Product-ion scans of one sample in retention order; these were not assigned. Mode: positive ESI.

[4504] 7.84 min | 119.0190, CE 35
peak_mz|int
72.439|100
105.430|98
52.731|92
88.818|92
53.399|90
100.119|90
67.474|90
83.676|90
78.763|90
75.026|88
66.959|87
100.558|82

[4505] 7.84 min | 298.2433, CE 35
peak_mz|int
298.245|100
149.995|10
149.969|10
119.913|9
150.004|9
149.977|9
260.986|8
200.770|8
74.888|8
246.046|7
55.913|7

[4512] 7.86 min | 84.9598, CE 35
peak_mz|int
70.931|100
71.971|92
52.008|92
74.013|91

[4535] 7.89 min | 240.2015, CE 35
peak_mz|int
173.548|100
116.705|49
72.822|48
217.037|48
105.272|48
89.514|46
79.738|45
93.744|43
53.527|38
80.947|37
56.990|36

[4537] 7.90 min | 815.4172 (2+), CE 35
peak_mz|int
173.548|100
815.422|68
173.129|68
444.295|56
72.081|44
201.124|44
853.434|31
86.097|30
54.353|28
348.782|27
1619.485|26
1315.862|26
672.629|26
594.968|25
73.119|25
583.008|25
131.377|25
898.520|25
84.725|24
496.437|23
70.379|23
58.753|23
150.284|23
162.345|23
227.873|23
78.816|22
63.258|22
60.958|22
180.964|22
133.648|21
55.979|20
168.740|20

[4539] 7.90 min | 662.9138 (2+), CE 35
peak_mz|int
662.916|100
86.097|30
199.181|11
129.103|8
227.177|6
84.081|6
549.832|4
258.109|4
301.188|3
300.157|3
614.390|3
72.081|3
514.313|2
606.375|2
70.065|2
456.798|2
187.072|2
244.167|2
414.272|2
173.546|2
149.987|2
515.322|2
185.129|1
606.875|1
1104.769|1
121.319|1
155.082|1
829.292|1
371.193|1
413.244|1
543.868|1
149.997|1
147.113|1
208.264|1
431.638|1
742.485|1

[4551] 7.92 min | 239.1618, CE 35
peak_mz|int
239.163|100
180.939|21
145.827|20
71.094|20
91.054|19
91.880|18

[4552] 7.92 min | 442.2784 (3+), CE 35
peak_mz|int
86.097|100
549.832|44
606.374|38
550.334|29
606.875|28
199.181|20
607.375|14
129.103|12
550.834|12
84.081|11
227.176|9
301.188|8
187.072|7
614.392|7
456.799|6
72.081|6
514.313|6
69.070|6
70.065|6
442.276|5
87.100|5
258.109|5
244.166|4
742.484|4
514.813|4
157.134|4
300.157|3
311.173|3
127.087|3
141.066|3
464.092|3
275.450|3
1206.460|3
377.419|3
159.077|3
52.434|2

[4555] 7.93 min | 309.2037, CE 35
peak_mz|int
309.205|100
80.948|29
107.967|19
239.171|13
69.070|9

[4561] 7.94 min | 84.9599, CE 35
peak_mz|int
72.527|100
62.057|90
54.241|85
58.854|78
64.071|77
59.999|74

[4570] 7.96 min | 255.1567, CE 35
peak_mz|int
255.158|100
69.070|12
57.070|12
81.070|9
121.102|9
213.110|9
95.086|8
83.086|7
55.055|7
67.054|7
97.102|6
130.159|6
107.086|6
72.081|6
109.102|6
171.165|6
150.130|6
135.118|5
93.070|5
203.772|5
222.884|5
79.055|5
207.759|5
66.011|5

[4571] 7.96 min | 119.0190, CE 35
peak_mz|int
72.081|100
87.047|87
97.361|83
97.736|74
63.225|73
87.321|72

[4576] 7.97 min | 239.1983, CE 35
peak_mz|int
239.199|100
234.848|8
181.026|8
193.987|7
62.063|7

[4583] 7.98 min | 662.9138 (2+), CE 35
peak_mz|int
662.917|100
86.097|30
199.181|11
129.103|6
84.081|6
301.188|5
72.081|4
227.176|4
549.833|4
515.321|3
258.109|3
244.166|3
861.048|3
187.072|3
742.487|3
231.509|3
550.333|2
514.311|2
618.007|2
54.502|2
649.418|2
961.190|2
726.111|2
56.039|2
146.151|2
606.375|2
409.818|2
607.163|2
70.065|2
291.288|2
139.667|2
96.400|2
137.917|2
69.579|2
82.767|2
70.567|2

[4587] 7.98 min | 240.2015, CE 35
peak_mz|int
240.203|100
207.221|65
142.962|54
78.922|53

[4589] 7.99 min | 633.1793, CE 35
peak_mz|int
633.182|100
451.690|20
86.097|18
338.088|15
604.210|15
291.692|14
132.901|13
172.140|13
86.100|12

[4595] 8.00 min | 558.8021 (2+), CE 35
peak_mz|int
86.097|100
243.135|51
345.214|33
215.140|32
558.806|20
573.327|13
874.472|11
248.162|9
104.053|9
173.547|9
460.242|8
437.740|8
147.113|8
70.065|8
143.118|7
130.087|6
743.434|6
431.198|6
199.108|5
129.103|5
171.113|5
875.479|5
346.218|4
102.056|4
744.433|4
69.070|4
84.081|3
544.279|3
686.410|3
72.081|3
374.178|3
189.070|3
243.080|3
522.900|3
574.330|2
277.657|2

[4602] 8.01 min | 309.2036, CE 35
peak_mz|int
309.205|100
80.948|20
107.967|20
54.038|13
216.747|12
153.175|12
66.064|12
221.095|12

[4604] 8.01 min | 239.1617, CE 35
peak_mz|int
239.163|100
89.060|31
73.874|30
77.105|28
98.115|27

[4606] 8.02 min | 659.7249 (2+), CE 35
peak_mz|int
104.053|100
150.059|32
56.050|31
70.066|23
267.270|21
102.171|21
1078.569|19
95.456|19
195.809|19
86.097|19
787.889|18
69.569|18
213.088|18
67.535|17
215.750|17
66.769|17
189.488|17
133.032|17
245.825|17
76.682|17
297.725|16
217.858|16

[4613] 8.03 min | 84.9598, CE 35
peak_mz|int
50.260|100
57.162|89
81.442|86

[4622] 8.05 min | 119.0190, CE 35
peak_mz|int
69.070|100
52.342|80
85.194|75
80.519|73
63.903|73
64.380|71
100.180|68
111.169|65
81.457|65
52.153|63
50.433|62
58.069|59

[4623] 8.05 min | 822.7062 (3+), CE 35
peak_mz|int
173.548|100
104.053|72
150.059|46
326.172|45
1515.128|41
197.128|41
398.906|39
434.651|38
603.558|38
59.271|37
67.230|36
1372.583|36
398.992|36
214.593|35
67.281|34
118.119|34
363.126|34
386.641|33
56.701|31
54.812|30
55.107|29

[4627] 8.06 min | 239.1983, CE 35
peak_mz|int
239.199|100
51.919|8
182.816|8

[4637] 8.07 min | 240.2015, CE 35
peak_mz|int
240.203|100
136.888|48
200.026|46
189.240|43

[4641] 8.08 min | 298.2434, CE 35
peak_mz|int
298.245|100
150.003|10
149.994|9
259.160|8
149.951|7
136.953|7
161.166|7
149.977|6
150.011|6
58.963|6

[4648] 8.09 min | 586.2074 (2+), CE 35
peak_mz|int
104.053|100
150.059|93
70.066|31
56.050|23
213.088|21
133.032|17
456.193|17
207.080|16
113.071|15
61.011|14
281.100|13
344.128|13
173.525|13
532.193|12
395.143|12
173.556|10
577.205|10
224.932|10
401.150|10
86.097|10
413.154|9
107.967|9
493.679|8
194.924|8
185.488|8
144.354|8
151.062|8
287.946|7
227.806|7
74.586|7
341.130|7
92.580|7
75.524|7
799.701|7
329.144|7
111.602|7

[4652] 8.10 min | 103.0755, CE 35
peak_mz|int
71.049|100
103.076|85

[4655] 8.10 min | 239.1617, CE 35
peak_mz|int
239.163|100
187.948|21
55.890|20

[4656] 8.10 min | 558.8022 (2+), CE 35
peak_mz|int
86.097|100
243.135|41
70.065|39
54.458|30
59.526|26
257.771|24
138.855|24
721.737|24
407.977|24
568.370|24
60.020|23
288.923|23
54.384|23
525.007|22
86.382|22
158.864|22
61.631|22
59.182|20
492.883|20

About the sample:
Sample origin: Vibrio cholerae
Acquired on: Thermo Fusion Orbitrap
Run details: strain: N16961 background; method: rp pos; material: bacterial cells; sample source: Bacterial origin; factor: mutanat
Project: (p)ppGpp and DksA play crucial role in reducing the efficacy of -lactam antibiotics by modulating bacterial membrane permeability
